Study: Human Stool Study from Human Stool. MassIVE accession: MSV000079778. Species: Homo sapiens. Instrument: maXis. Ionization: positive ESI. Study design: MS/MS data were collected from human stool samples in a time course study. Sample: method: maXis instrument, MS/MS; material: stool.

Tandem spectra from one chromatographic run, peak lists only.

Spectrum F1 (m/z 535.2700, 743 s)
peak_mz,norm. int.
136.080,24
157.986,28
170.998,22
254.924,26
256.934,23
268.945,23
282.956,22
284.961,26
296.981,31
308.973,27
311.217,36
322.993,28
339.014,26
354.042,28
357.054,22
371.046,24
377.076,38
395.082,25
413.089,41
431.097,25
447.246,25
449.113,22
453.066,23
463.287,45
476.257,24
507.275,58
509.288,28
535.270,999

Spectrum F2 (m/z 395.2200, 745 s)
peak_mz,norm. int.
116.974,348
131.001,297
145.015,293
153.022,175
156.981,222
158.996,636
167.037,229
170.995,577
173.011,640
174.990,999
176.991,155
176.996,223
181.051,220
183.047,167
184.986,365
185.010,398
187.003,150
187.025,274
189.005,704
191.003,186
195.068,172
199.002,300
199.025,248
200.996,178
313.168,530
331.178,209
333.172,176
349.187,218

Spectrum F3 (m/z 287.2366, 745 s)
peak_mz,norm. int.
95.084,98
105.073,180
109.100,134
118.942,83
119.086,134
121.102,136
123.117,91
131.087,151
133.101,186
135.083,113
135.117,142
137.091,106
143.086,89
145.099,178
147.118,157
151.110,98
157.101,86
159.116,215
161.100,87
173.131,91
184.123,111
185.132,143
187.115,84
213.161,89
231.176,102
269.225,91
285.220,169
287.236,999

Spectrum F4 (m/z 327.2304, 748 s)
peak_mz,norm. int.
109.102,92
117.955,105
123.118,90
135.117,84
138.124,92
139.137,120
139.994,86
145.101,101
148.095,86
150.029,90
155.989,83
166.098,84
166.163,102
167.075,98
167.106,98
174.999,87
193.126,96
202.868,81
207.130,111
225.865,87
233.895,95
241.218,86
243.884,117
257.252,87
263.232,83
270.927,101
309.265,81
327.228,999

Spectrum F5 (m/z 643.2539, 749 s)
peak_mz,norm. int.
164.154,76
190.107,75
203.035,169
205.925,79
214.120,77
219.064,76
239.182,89
242.059,91
242.266,88
257.131,75
279.082,80
291.107,76
316.105,81
320.328,77
335.255,75
337.154,75
342.312,79
344.226,100
347.262,77
357.203,76
361.220,84
386.201,80
422.428,90
463.071,80
628.555,109
640.420,91
641.509,81
643.252,999

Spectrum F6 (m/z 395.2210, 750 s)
peak_mz,norm. int.
98.971,204
116.974,441
131.000,293
141.021,258
145.017,324
152.998,211
156.980,380
157.015,271
158.996,652
167.036,336
170.996,543
173.010,644
174.991,999
176.987,275
181.050,234
184.985,446
185.011,742
187.027,462
189.006,734
191.001,293
199.005,414
199.025,283
201.020,263
213.040,374
313.167,205
315.165,262
331.182,335
349.190,251

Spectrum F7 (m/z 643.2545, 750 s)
peak_mz,norm. int.
138.057,137
139.041,139
147.117,166
149.132,217
165.972,137
168.995,166
188.808,148
245.067,139
264.269,153
279.265,133
290.920,153
301.208,230
305.242,159
323.190,130
337.310,287
357.312,135
384.167,133
386.209,338
387.229,141
423.404,141
438.323,137
481.219,144
488.573,170
520.964,133
618.484,135
627.563,208
641.514,221
643.254,999

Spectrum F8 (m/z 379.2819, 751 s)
peak_mz,norm. int.
130.961,233
131.003,360
132.005,243
140.992,210
143.000,250
145.015,205
147.013,252
151.006,217
152.998,224
157.020,269
158.993,386
169.033,276
170.995,240
172.991,254
174.990,492
177.021,247
185.012,523
189.007,450
191.001,356
199.000,386
199.028,601
201.025,250
239.058,342
279.084,245
337.164,221
341.191,259
377.296,210
379.283,999

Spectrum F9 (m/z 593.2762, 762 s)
peak_mz,norm. int.
115.093,88
135.115,149
143.106,90
145.096,88
161.100,99
199.133,103
202.081,92
213.129,152
271.160,88
335.309,96
351.050,91
365.246,88
372.159,87
436.507,90
460.232,117
462.239,123
515.390,94
533.253,385
534.263,182
535.265,147
536.274,186
547.267,101
561.251,148
565.276,107
577.532,159
590.410,95
590.521,90
593.276,999

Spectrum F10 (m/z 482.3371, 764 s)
peak_mz,norm. int.
169.026,389
186.062,295
228.889,406
242.929,368
264.970,458
268.954,423
274.960,482
276.082,305
280.975,337
284.930,337
288.976,340
294.988,350
296.978,392
297.971,354
298.991,361
303.932,406
310.982,395
319.265,759
325.010,381
335.002,319
339.019,343
342.018,302
354.984,302
355.019,337
365.025,305
371.017,361
381.040,350
482.336,999

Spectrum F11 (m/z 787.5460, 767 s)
peak_mz,norm. int.
133.064,35
149.997,40
154.893,41
163.038,35
176.812,36
184.074,260
191.125,35
213.129,36
265.142,38
283.265,51
305.250,38
345.689,34
350.279,36
351.248,56
366.158,36
395.254,225
396.260,34
397.276,72
415.281,46
427.154,34
456.120,38
504.320,71
505.324,35
511.281,34
605.423,36
675.005,38
785.513,35
787.548,999

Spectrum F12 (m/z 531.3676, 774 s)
peak_mz,norm. int.
137.135,155
155.110,164
156.105,143
161.029,155
195.096,328
207.972,143
235.156,178
238.057,150
243.933,178
245.076,188
245.780,145
275.147,164
286.970,136
309.090,162
343.037,140
359.280,133
388.078,150
389.234,133
395.249,138
426.296,138
431.206,138
440.419,136
447.215,209
469.074,231
491.296,178
529.274,147
529.452,212
531.364,999

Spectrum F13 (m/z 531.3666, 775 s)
peak_mz,norm. int.
97.061,147
109.099,152
116.975,136
133.101,157
135.966,155
150.107,174
162.034,155
174.100,143
184.080,133
195.099,188
197.102,131
204.950,131
217.123,162
251.147,126
262.977,128
337.275,221
338.279,143
341.239,126
368.746,136
394.483,126
443.134,126
443.381,169
447.209,126
471.341,126
489.280,138
507.270,147
529.415,226
531.366,999

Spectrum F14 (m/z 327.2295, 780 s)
peak_mz,norm. int.
95.087,81
98.966,68
118.967,99
144.104,67
149.076,81
173.128,72
175.001,87
192.874,113
193.098,71
194.872,102
202.862,92
210.883,124
215.889,146
217.886,102
228.152,78
233.902,103
235.891,110
238.873,74
240.873,106
243.885,67
253.908,72
261.893,94
265.108,70
268.133,77
277.195,83
295.162,70
325.210,97
327.229,999

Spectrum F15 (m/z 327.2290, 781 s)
peak_mz,norm. int.
95.088,72
107.089,83
109.102,72
115.965,93
126.053,77
139.006,101
149.134,80
202.866,76
210.888,123
211.890,81
215.887,124
217.894,80
220.870,97
228.032,93
230.867,165
233.898,162
235.894,109
238.876,97
240.872,75
253.259,85
261.896,100
268.176,75
278.043,83
281.901,115
284.289,74
285.285,92
325.212,111
327.229,999

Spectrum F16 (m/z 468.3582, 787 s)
peak_mz,norm. int.
119.087,94
135.117,94
140.069,110
144.092,105
147.081,107
147.120,101
156.011,91
163.111,94
177.135,96
185.057,120
187.039,107
190.066,105
191.013,94
193.059,94
197.068,97
198.998,93
204.077,94
208.072,97
214.009,136
243.083,96
305.279,289
332.991,113
386.818,104
391.350,102
405.991,97
466.372,158
466.522,109
468.360,999

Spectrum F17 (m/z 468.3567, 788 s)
peak_mz,norm. int.
70.045,107
94.076,130
113.093,113
121.096,134
138.025,136
149.125,107
154.992,118
168.032,111
172.081,111
184.071,117
185.017,107
186.063,155
199.032,124
203.073,120
233.230,145
237.120,111
250.927,120
256.054,120
259.158,126
280.961,120
299.038,118
305.285,174
319.961,113
342.315,120
344.419,115
455.289,109
466.538,168
468.358,999

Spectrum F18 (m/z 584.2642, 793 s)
peak_mz,norm. int.
159.117,21
171.118,31
173.135,27
221.156,40
227.118,44
269.105,36
271.109,26
271.143,22
286.131,259
287.134,34
288.146,30
297.123,64
298.128,21
299.139,999
300.142,208
300.182,24
301.150,58
584.266,64

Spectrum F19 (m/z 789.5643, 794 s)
peak_mz,norm. int.
166.095,18
167.109,14
171.110,13
184.071,20
185.095,14
221.134,17
266.174,12
270.172,12
311.134,12
311.306,13
312.275,21
313.248,13
357.281,32
358.285,34
359.284,29
397.270,65
398.277,27
415.281,41
416.285,25
433.289,20
434.797,13
472.326,13
520.678,13
560.195,13
634.133,17
674.799,12
787.608,12
789.564,999

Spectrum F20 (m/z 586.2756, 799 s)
peak_mz,norm. int.
119.085,52
132.096,35
139.114,49
157.100,72
160.088,73
197.135,38
211.089,66
227.117,44
259.107,42
260.142,36
271.114,40
273.131,39
273.157,59
286.132,235
287.133,63
288.146,301
289.153,75
297.123,40
298.125,49
299.140,999
299.195,42
300.143,222
301.155,916
302.160,158
303.163,42
418.209,36
584.261,66
586.275,45

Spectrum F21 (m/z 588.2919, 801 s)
peak_mz,norm. int.
82.041,27
114.005,26
128.070,26
129.018,26
143.101,28
147.122,26
160.090,41
225.157,26
229.132,31
244.837,26
255.132,28
259.107,32
273.126,47
273.164,65
286.135,39
287.137,58
288.147,281
289.153,57
299.139,376
300.143,89
301.154,999
302.157,222
303.159,56
464.220,29
515.269,38
586.277,35
586.561,29
588.287,33

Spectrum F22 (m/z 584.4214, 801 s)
peak_mz,norm. int.
105.069,71
119.084,129
121.100,75
133.102,73
139.113,127
147.120,96
160.087,182
161.094,66
165.090,75
183.118,64
197.133,142
199.147,71
209.133,69
213.124,72
221.155,68
223.154,70
226.163,68
251.154,68
286.130,270
286.193,103
288.145,324
299.139,999
301.154,412
302.149,114
352.248,105
363.231,71
412.289,64
504.357,67

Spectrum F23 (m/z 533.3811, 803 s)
peak_mz,norm. int.
120.091,176
126.095,128
135.110,99
173.123,94
195.101,150
219.178,111
246.956,104
247.278,96
262.242,173
265.212,103
282.997,99
286.973,113
301.152,113
314.988,106
328.976,115
337.861,94
372.791,96
383.147,108
385.322,94
405.102,94
411.141,106
448.195,96
449.290,113
455.458,96
507.282,152
522.607,120
530.287,97
533.381,999

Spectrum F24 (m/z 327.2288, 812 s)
peak_mz,norm. int.
97.885,100
107.085,102
123.041,105
124.086,136
126.972,98
130.995,102
135.122,98
148.124,98
174.859,116
178.165,98
192.868,90
194.864,111
204.864,95
212.880,170
215.888,234
217.888,97
228.893,90
230.865,98
233.892,108
234.906,165
243.887,136
245.870,105
249.148,92
256.878,94
263.889,123
271.197,113
284.294,144
327.228,999

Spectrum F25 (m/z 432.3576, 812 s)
peak_mz,norm. int.
121.071,55
124.090,55
135.080,81
143.094,53
145.101,88
151.076,274
152.083,131
157.105,56
164.086,286
167.072,71
171.116,58
175.079,55
189.089,105
191.106,999
192.105,177
192.135,57
193.095,53
194.989,56
196.034,59
205.121,53
207.098,59
301.187,58
315.052,87
319.154,53
378.253,62
415.138,60
416.162,64
430.854,62

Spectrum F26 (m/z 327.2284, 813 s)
peak_mz,norm. int.
90.982,92
95.118,84
97.070,74
103.079,76
115.966,90
140.118,77
143.130,79
149.149,79
173.123,76
175.111,76
185.173,94
186.143,71
186.230,75
192.869,128
210.889,86
215.885,149
224.867,76
233.899,105
234.969,74
238.881,114
245.129,73
254.028,76
284.285,110
284.314,74
321.830,73
325.215,266
325.328,102
327.225,999

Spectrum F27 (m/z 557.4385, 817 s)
peak_mz,norm. int.
95.087,53
119.080,64
134.070,55
136.124,83
149.142,55
150.126,49
161.094,52
173.118,49
194.077,52
200.980,64
248.985,63
270.060,51
285.339,62
303.247,51
323.137,55
347.261,60
354.294,66
391.346,54
440.293,50
448.355,53
500.298,50
502.675,55
536.581,54
543.510,65
555.321,52
555.386,70
555.440,50
557.440,999

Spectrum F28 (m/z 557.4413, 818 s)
peak_mz,norm. int.
95.085,46
102.080,59
108.091,50
121.064,43
135.117,46
145.051,52
147.081,48
150.139,50
169.103,62
172.011,44
203.189,51
225.046,52
268.270,46
269.206,50
273.258,118
277.136,45
289.295,45
309.145,45
329.236,49
369.326,50
392.365,54
437.009,44
443.151,46
481.864,66
539.602,48
555.343,45
555.380,61
557.437,999

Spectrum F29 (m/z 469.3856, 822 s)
peak_mz,norm. int.
140.067,24
155.143,21
159.072,23
175.016,21
182.049,22
184.990,26
191.101,22
197.132,23
198.995,21
201.998,22
231.032,24
239.101,24
243.256,25
249.845,25
284.072,23
289.129,22
292.003,22
299.148,20
310.226,23
391.370,21
414.850,23
420.195,24
421.345,21
466.528,42
467.113,20
467.332,22
467.534,37
469.386,999

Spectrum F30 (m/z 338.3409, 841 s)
peak_mz,norm. int.
66.094,93
100.078,74
109.100,77
111.121,77
119.045,94
125.082,82
131.031,82
137.098,75
142.992,94
145.020,80
149.132,93
175.011,80
189.166,72
191.183,88
195.088,180
195.195,101
204.996,88
206.079,94
212.126,81
232.878,84
239.043,94
251.242,94
261.265,87
263.241,77
270.293,116
288.275,97
336.307,78
338.339,999
